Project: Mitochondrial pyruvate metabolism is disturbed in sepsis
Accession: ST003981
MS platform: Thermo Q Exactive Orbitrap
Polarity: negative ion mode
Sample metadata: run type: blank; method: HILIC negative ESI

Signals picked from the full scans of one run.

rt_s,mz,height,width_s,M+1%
1596,649.491,1.4e6,9,-
1597,259.191,2.3e6,17,-
1597,699.545,2.0e6,12,-
1597,436.281,1.8e6,17,-
1597,382.306,1.7e6,14,-
1597,583.433,1.7e6,9,-
1597,284.214,1.4e6,19,-
1597,411.260,1.3e6,9,-
1597,386.238,1.3e6,10,-
1597,565.423,3.0e6,12,-
1597,455.348,1.8e6,19,-
1598,355.258,1.9e7,22,20
1598,300.217,1.6e7,19,16
1598,260.186,5.6e6,18,-
1598,405.202,1.6e6,12,-
1598,467.276,1.2e6,48,-
1599,256.191,1.4e7,13,17
1599,200.165,1.1e7,17,11
1599,128.108,9.5e6,22,-
1599,373.269,4.9e6,20,23
1599,347.232,2.5e6,30,-
1599,113.061,2.5e6,18,-
1599,340.247,2.4e6,16,-
1599,401.337,2.1e6,43,-
1599,319.201,2.1e6,14,-
1599,407.327,1.4e6,14,-
1599,301.201,1.3e6,10,-
1599,320.221,4.6e6,37,-
1599,655.480,4.3e6,7,41
1599,388.316,3.2e6,11,-
1599,589.423,3.1e6,9,45
1599,327.264,2.0e6,15,-
1600,697.538,1.6e7,14,44
1600,222.149,9.5e6,18,-
1600,629.465,6.9e6,15,37
1600,356.242,3.8e6,29,-
1600,575.418,3.3e6,20,39
1600,223.157,2.0e6,14,-
1601,413.337,5.2e6,35,29
1601,353.315,2.0e6,13,-
1601,374.217,1.5e6,21,-
1601,453.369,3.1e6,33,-
1601,380.243,2.7e6,18,-
1601,359.225,2.3e6,30,-
1601,359.289,2.2e6,11,-
1601,241.144,2.1e6,14,-
1602,299.204,6.2e6,36,-
1602,352.211,3.3e6,92,-
1602,211.181,1.5e6,17,-
1602,647.475,1.5e6,17,-
1602,471.380,1.2e6,15,-
1602,140.108,6.6e6,12,-
1602,198.150,4.9e6,23,-
1602,396.311,2.2e6,14,-
1602,174.113,1.7e6,17,-
1602,365.207,1.5e6,18,-
1602,101.934,1.4e6,49,-
1602,299.269,1.4e6,10,-
1602,400.233,1.3e6,27,-
1603,271.202,3.3e6,13,-
1603,99.045,2.1e6,15,-
1603,171.150,2.0e6,13,-
1603,297.253,1.4e6,30,-
1603,71.050,1.3e6,19,-
1603,225.149,1.3e6,15,-
1603,424.325,1.2e6,17,-
1603,152.108,1.1e6,12,-
1603,358.221,1.2e7,29,-
1603,208.134,9.6e6,25,13
1603,409.270,7.8e6,13,-
1603,379.331,4.7e6,11,27
1603,194.155,3.5e6,13,-
1603,317.199,2.7e6,13,-
1603,334.177,1.9e6,14,-
1603,223.153,1.4e6,14,-
1604,439.353,7.2e6,19,30
1604,324.216,6.8e6,19,22
1604,125.097,5.8e6,19,-
1604,373.233,2.4e6,17,-
1604,661.564,2.4e6,12,-
1604,625.516,1.7e6,11,-
1604,357.209,1.4e6,13,-
1604,412.306,1.3e6,6,-
1604,278.211,1.2e6,13,-
1604,408.238,1.2e6,22,-
1605,313.212,9.6e6,16,16
1605,595.506,6.4e6,12,35
1605,394.293,3.8e6,9,-
1605,611.501,2.2e6,10,-
1605,439.280,2.1e6,22,-
1605,594.522,1.9e6,8,-
1605,238.181,7.9e6,13,15
1605,223.020,4.6e6,17,-
1605,652.600,1.6e6,11,-
1605,449.301,1.2e6,14,-
1606,423.321,4.9e6,18,-
1606,127.001,3.4e6,27,-
1606,302.188,2.3e6,14,-
1606,331.222,2.3e6,16,-
1606,303.191,1.9e6,17,-
1606,257.186,1.8e6,13,-
1606,579.511,1.7e6,9,-
1606,597.522,1.7e6,9,-
1606,390.227,1.6e6,9,-
1606,507.380,1.5e6,8,-
1606,165.056,1.3e6,28,-
1606,525.354,1.2e6,10,-
1606,369.194,1.1e6,12,-
1606,275.185,6.7e6,19,-
1606,249.149,2.8e6,12,-
1606,251.176,2.0e6,11,-
1606,362.195,1.4e6,50,-
1607,440.337,1.6e6,5,-
1607,115.076,7.8e6,9,-
1607,113.024,2.5e6,31,-
1607,278.139,2.2e6,12,-
1607,425.264,2.0e6,58,-
1607,307.238,1.1e6,13,-
1608,413.301,1.1e7,57,26
1608,262.180,4.4e6,21,-
1608,379.222,3.4e6,15,-
1608,305.022,1.8e6,13,-
1608,410.273,1.8e6,14,-
1608,451.244,1.7e6,16,-
1608,265.228,1.4e6,14,-
1608,469.291,1.3e6,16,-
1609,295.238,6.8e6,30,19
1609,220.134,3.7e6,19,-
1609,320.198,1.6e6,15,-
1609,315.199,1.3e6,9,-
1609,263.176,1.2e6,6,-
1609,618.469,1.2e6,5,-
1609,321.217,1.2e6,17,-
1609,551.406,3.4e6,8,38
1609,350.279,1.7e6,12,-
1609,535.412,1.1e6,5,-
1610,73.030,5.4e6,89,-
1610,617.465,3.3e6,6,-
1610,375.277,2.5e6,38,-
1610,567.402,1.8e6,9,-
1610,566.454,1.2e6,5,-
1611,350.232,8.3e6,19,23
1611,376.211,2.8e6,11,-
1611,553.422,1.7e6,8,-
1611,169.048,1.4e6,24,-
1611,428.312,1.3e6,17,-
1611,294.170,2.3e7,10,16
1611,265.180,9.1e6,9,15
1611,293.186,8.1e6,10,-
1611,372.238,6.3e6,18,19
1611,357.274,4.8e6,21,-
1611,345.238,1.8e6,9,-
1611,608.501,1.4e6,9,-
1611,401.265,1.2e6,13,-
1612,263.164,1.8e6,14,-
1612,578.418,1.6e6,9,-
1613,172.134,1.8e6,15,-
1613,294.189,1.3e6,9,-
1614,716.532,4.2e6,8,43
1614,290.196,3.0e6,15,-
1614,318.227,1.6e6,33,-
1615,653.495,1.9e6,6,-
1615,667.473,1.4e6,14,-
1615,367.269,1.4e6,5,-
1616,395.290,1.4e7,32,-
1616,634.480,2.6e6,9,-
1616,367.240,2.0e6,11,-
1617,650.475,7.8e6,18,41
1617,707.568,5.6e6,12,-
1617,367.271,5.1e6,10,-
1617,652.491,4.4e6,7,-
1617,666.470,3.3e6,14,-
1617,636.459,2.6e6,13,33
1617,305.207,2.2e6,15,-
1617,721.548,1.9e6,18,-
1618,87.044,2.0e7,5,-
1618,677.485,1.8e7,11,37
1618,128.108,8.3e6,5,9
1618,529.313,1.4e6,11,-
1618,724.511,1.3e6,14,-
1618,727.350,1.3e6,15,-
1618,430.255,1.2e6,11,-
1618,718.500,1.2e6,9,-
1618,757.508,1.1e7,10,42
1618,751.521,1.3e6,11,-
1618,91.817,1.2e6,11,-
1619,449.262,1.5e7,11,23
1619,708.572,2.4e6,12,-
1619,770.399,2.2e6,17,-
1619,531.266,1.3e6,9,-
1619,309.217,2.0e7,15,18
1619,400.325,1.5e7,41,-
1619,368.274,1.4e6,11,-
1620,169.123,3.9e6,28,-
1620,638.475,2.3e6,15,-
1620,463.247,1.2e6,11,-
1621,245.186,1.1e7,18,14
1621,128.108,8.8e6,13,-
1621,280.178,2.7e6,13,-
1621,369.238,7.0e6,27,23
1621,367.247,5.4e6,11,-
1621,88.049,1.7e6,14,-
1621,707.532,1.4e6,10,-
1622,749.542,1.7e6,15,49
1622,467.185,2.8e6,12,-
1622,401.328,1.8e6,38,-
1623,367.249,3.8e6,6,-
1623,285.217,3.0e6,38,-
1623,481.347,2.1e6,19,-
1623,345.193,1.3e6,16,-
1623,709.438,1.3e6,10,-
1623,278.175,1.7e7,14,18
1623,399.285,9.9e6,13,-
1623,717.516,5.1e6,15,44
1623,769.397,4.5e6,16,-
1624,252.196,5.4e6,14,18
1624,367.271,4.2e6,5,-
1624,396.294,3.1e6,34,-
1624,367.274,2.3e6,11,-
1625,295.201,1.4e7,21,-
1625,343.258,7.7e6,16,21
1625,339.263,3.8e6,14,19
1625,169.087,3.8e6,14,-
1625,238.140,2.0e6,11,-
1625,663.506,1.6e6,13,-
1625,293.222,3.7e6,22,-
1625,400.288,2.5e6,14,-
1625,283.238,1.2e6,16,-
1626,662.474,4.6e6,8,-
1626,343.210,1.3e6,13,-
1626,431.327,1.2e6,20,-
1626,480.344,6.9e6,19,-
1626,212.202,2.7e6,12,-
1626,481.328,1.2e6,14,-
1627,663.469,5.3e6,13,38
1627,648.459,2.5e6,18,42
1627,296.205,2.6e6,22,-
1627,356.225,1.3e6,18,-
1627,385.225,1.3e6,10,-
1628,168.103,2.6e6,22,-
1628,222.113,2.2e6,17,-
1628,636.532,1.2e6,7,-
1629,237.136,1.3e7,13,-
1629,408.308,7.5e6,11,23
1629,178.124,2.3e6,15,-
1629,405.275,2.3e6,20,-
1629,372.310,1.3e6,11,-
1629,265.147,1.2e6,10,-
1629,621.521,6.4e6,10,-
1629,653.620,5.5e6,10,47
1629,666.615,4.5e6,9,49
1629,607.506,3.9e6,10,36
1629,386.253,3.2e6,39,-
1629,306.206,3.1e6,26,-
1629,330.183,2.0e6,15,-
1629,622.515,2.0e6,11,-
1629,377.206,1.6e6,18,-
1629,341.207,1.5e6,25,-
1629,716.555,1.3e6,6,-
1629,466.328,1.3e6,40,-
1629,316.167,1.2e6,13,-
1629,375.201,1.2e6,14,-
1629,622.553,1.2e6,6,-
1630,355.222,6.8e6,18,-
1630,414.369,6.5e6,17,26
1630,316.211,3.5e6,22,-
1630,366.300,2.2e6,13,-
1630,488.359,1.3e6,10,-
1630,333.180,1.2e6,11,-
1631,422.293,1.8e6,13,-
1631,300.236,1.8e6,20,-
1631,341.170,1.8e6,21,-
1631,387.212,1.5e6,11,-
1631,251.152,1.7e7,13,15
1631,326.295,2.8e6,13,-
1631,326.292,1.5e6,11,-
1631,675.602,1.3e6,9,-
1632,327.191,4.0e6,14,-
1632,386.326,2.1e6,13,-
1632,622.525,1.7e6,9,-
1632,194.082,1.4e6,18,-
1633,323.185,1.9e6,15,-
1633,281.186,1.2e6,21,-
1633,299.233,1.0e7,19,-
1633,597.522,3.8e6,16,37
1633,113.024,2.3e6,13,-
1633,395.327,2.3e6,25,-
1633,283.202,2.0e6,18,-
1633,295.209,1.3e6,24,-
1633,728.444,1.2e6,19,-
1634,525.391,9.9e6,7,28
1634,511.375,7.0e6,16,30
1634,570.486,4.8e6,9,38
1634,326.297,1.6e6,3,-
1634,340.178,1.3e6,8,-
1634,566.454,1.3e6,10,-
1634,252.160,1.1e7,25,14
1634,557.490,9.8e6,7,34
1634,512.407,1.9e6,15,-
1634,558.376,1.2e6,4,-
1635,397.306,9.8e6,26,-
1635,394.270,7.8e6,22,21
1635,501.390,7.2e6,11,-
1635,227.212,6.2e6,13,18
1635,461.359,4.8e6,9,25
1635,579.472,2.9e6,7,36
1635,526.386,2.7e6,11,-
1635,378.227,2.6e6,15,-
1635,632.314,2.5e6,12,37
1635,309.173,1.9e6,12,-
1635,313.181,1.8e6,12,-
1635,326.163,1.8e6,11,-
1635,278.211,1.5e6,25,-
1635,173.082,1.3e6,23,-
1635,324.289,1.3e6,14,-
1635,435.286,1.4e7,16,-
1635,483.341,3.5e6,9,-
1635,310.212,2.6e6,11,-
1635,447.134,1.9e6,13,-
1635,326.317,1.9e6,11,-
1635,392.227,1.7e6,14,-
1635,306.170,1.2e6,16,-
1635,265.191,1.2e6,29,-
1635,541.442,1.1e6,9,-
1636,595.506,1.6e6,19,-
1636,416.264,1.3e6,52,-
1637,329.243,1.9e7,14,19
1637,126.129,1.4e7,13,8
1637,234.149,3.4e6,18,-
1637,636.569,1.5e6,14,-
1637,312.178,1.3e7,12,-
1637,540.438,3.6e6,11,-
1637,325.158,2.8e6,12,-
1637,258.170,1.5e6,16,-
1637,267.207,1.5e6,13,-
1638,513.391,1.7e7,11,30
1638,330.227,1.6e7,31,21
1638,337.284,6.2e6,21,-
1638,387.248,3.9e6,18,-
1638,436.289,3.2e6,15,-
1638,499.375,3.2e6,10,29
1638,502.394,2.6e6,10,-
1638,398.309,2.4e6,25,-
1638,568.470,2.2e6,11,-
1638,172.134,2.1e6,13,-
1638,364.259,2.0e6,18,-
1638,584.465,1.8e6,11,-
1638,369.311,1.5e6,18,-
1638,612.460,1.3e6,9,-
1638,313.201,2.4e6,14,-
1638,558.412,1.5e6,10,-
1638,540.401,1.3e6,13,-
1638,562.452,1.2e6,11,-
1638,515.407,1.2e6,10,-
1639,343.230,1.1e7,25,9
1639,225.169,1.5e6,21,-
1639,350.196,1.3e6,47,-
1639,497.396,1.5e6,14,-
1639,338.288,1.3e6,21,-
1640,609.522,7.6e6,17,40
1640,290.175,2.2e6,19,-
1640,581.418,1.7e6,15,-
1640,306.182,1.2e6,23,-
1641,373.261,1.6e6,21,-
1641,339.235,1.2e6,21,-
1642,271.191,3.7e6,11,-
1642,251.176,3.6e6,14,-
1642,426.321,1.4e6,13,-
1642,224.202,4.7e6,12,18
1642,294.217,2.3e6,27,-
1642,624.532,2.0e6,11,-
1643,362.232,1.8e6,22,-
1643,308.185,5.5e6,25,20
1643,329.207,5.5e6,14,-
1643,318.183,4.4e6,21,-
1643,113.024,2.5e6,8,-
1643,320.180,1.3e6,18,-
1644,393.274,4.0e6,26,26
1644,509.360,2.3e6,18,-
1644,433.270,2.1e6,97,-
1644,248.165,1.9e6,35,-
1644,527.370,1.7e6,11,-
1644,370.241,1.6e6,15,-
1644,320.185,1.2e6,66,-
1644,433.306,1.1e6,14,-
1644,351.183,1.1e6,10,-
1644,348.180,2.0e6,14,-
1644,332.162,1.7e6,13,-
1645,277.180,1.5e7,11,18
1645,283.190,5.6e6,13,21
1645,113.024,2.3e6,2,-
1646,356.206,5.2e6,16,21
1646,325.248,2.4e6,47,-
1646,194.155,2.0e6,22,-
1646,351.235,1.4e6,26,-
1646,463.280,1.3e6,102,-
1646,419.290,6.0e6,24,27
1646,332.269,4.8e6,14,23
1646,167.071,3.6e6,15,-
1646,494.396,2.4e6,12,-
